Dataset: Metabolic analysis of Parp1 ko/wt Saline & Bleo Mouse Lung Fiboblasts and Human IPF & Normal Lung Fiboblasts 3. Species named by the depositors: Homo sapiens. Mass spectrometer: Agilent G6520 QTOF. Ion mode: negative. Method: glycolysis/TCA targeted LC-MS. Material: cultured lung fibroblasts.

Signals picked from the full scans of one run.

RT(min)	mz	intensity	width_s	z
1.03	985.002	6.2e2	21	-
1.03	982.313	5.7e2	10	-
1.04	298.998	7.6e2	7	-
1.04	176.984	6.1e2	10	-
1.04	174.954	4.9e2	11	-
1.06	265.146	5.3e2	34	-
1.06	339.029	5.1e2	9	-
1.08	215.029	5.2e2	16	-
1.09	150.935	5.9e2	16	-
1.09	481.961	5.4e2	39	-
1.09	1032.000	4.4e2	8	-
1.11	1092.138	1.0e3	5	-
1.11	1090.036	1.0e3	7	-
1.11	469.012	9.4e2	4	-
1.11	593.976	9.3e2	11	-
1.11	858.974	9.2e2	7	-
1.11	303.233	8.8e2	10	-
1.11	989.012	8.5e2	14	-
1.11	305.246	8.5e2	11	-
1.11	866.992	8.5e2	5	-
1.11	909.993	8.4e2	6	-
1.11	757.980	7.8e2	41	-
1.11	882.019	7.6e2	9	-
1.11	183.005	7.5e2	18	-
1.11	709.940	7.3e2	80	-
1.11	1006.977	6.9e2	9	-
1.11	1036.062	6.1e2	13	-
1.11	876.995	5.2e2	14	-
1.11	1010.028	5.2e2	13	-
1.11	503.964	5.0e2	7	-
1.11	882.993	4.9e2	10	-
1.11	692.977	4.5e2	12	-
1.13	195.029	6.9e2	17	-
1.13	279.228	6.7e2	12	-
1.13	286.908	5.5e2	11	-
1.13	756.990	4.8e2	13	-
1.14	417.074	8.3e2	35	-
1.14	286.912	6.2e2	14	-
1.14	365.031	5.2e2	8	-
1.14	380.987	4.9e2	7	-
1.16	174.989	7.5e2	19	-
1.16	345.085	5.4e2	20	-
1.18	209.069	6.3e2	42	-
1.18	390.813	4.6e2	7	-
1.19	593.979	4.8e2	6	-
1.23	313.081	7.8e2	11	-
1.23	1034.992	7.3e2	76	-
1.23	271.157	5.0e2	8	-
1.24	271.084	9.4e2	61	-
1.26	199.168	7.0e2	26	-
1.26	92.926	5.4e2	8	-
1.28	209.935	4.8e2	7	-
1.28	136.933	4.7e2	10	-
1.29	311.169	7.8e2	18	-
1.29	293.176	5.8e2	23	-
1.29	171.100	5.8e2	6	-
1.31	116.073	4.8e2	5	-
1.33	725.517	5.1e2	23	-
1.33	279.232	4.6e2	18	-
1.34	253.217	9.9e2	14	-
1.34	305.249	6.2e2	5	-
1.34	257.925	5.5e2	9	-
1.36	181.003	6.8e2	12	-
1.37	152.934	7.1e2	22	-
1.39	116.970	9.1e2	7	-
1.39	345.008	5.4e2	10	-
1.39	481.961	5.4e2	26	-
1.39	386.821	4.9e2	14	-
1.41	603.958	9.9e2	23	-
1.41	715.971	9.2e2	23	-
1.41	884.006	8.1e2	63	-
1.41	347.006	8.1e2	15	-
1.41	999.020	7.4e2	13	-
1.41	692.964	5.0e2	10	-
1.41	989.016	4.8e2	7	-
1.41	469.937	4.5e2	10	-
1.42	151.050	5.2e2	18	-
1.44	828.984	6.6e2	33	-
1.46	113.022	7.1e2	16	-
1.46	225.083	5.8e2	9	-
1.46	286.912	5.3e2	6	-
1.46	150.935	4.9e2	9	-
1.47	1005.005	5.8e2	21	-
1.47	866.995	5.4e2	32	-
1.47	1036.064	5.1e2	21	-
1.47	449.104	5.0e2	17	-
1.47	582.963	5.0e2	8	-
1.49	435.082	9.3e2	17	-
1.49	279.233	9.0e2	13	-
1.49	183.003	5.8e2	16	-
1.51	332.912	6.1e2	11	-
1.51	262.060	5.6e2	39	-
1.51	269.246	5.2e2	14	-
1.52	330.915	8.4e2	9	-
1.52	269.242	7.3e2	8	-
1.52	279.227	7.1e2	12	-
1.54	249.973	5.4e2	18	-
1.54	136.935	5.4e2	12	-
1.56	174.989	5.5e2	8	-
1.56	305.247	5.4e2	20	-
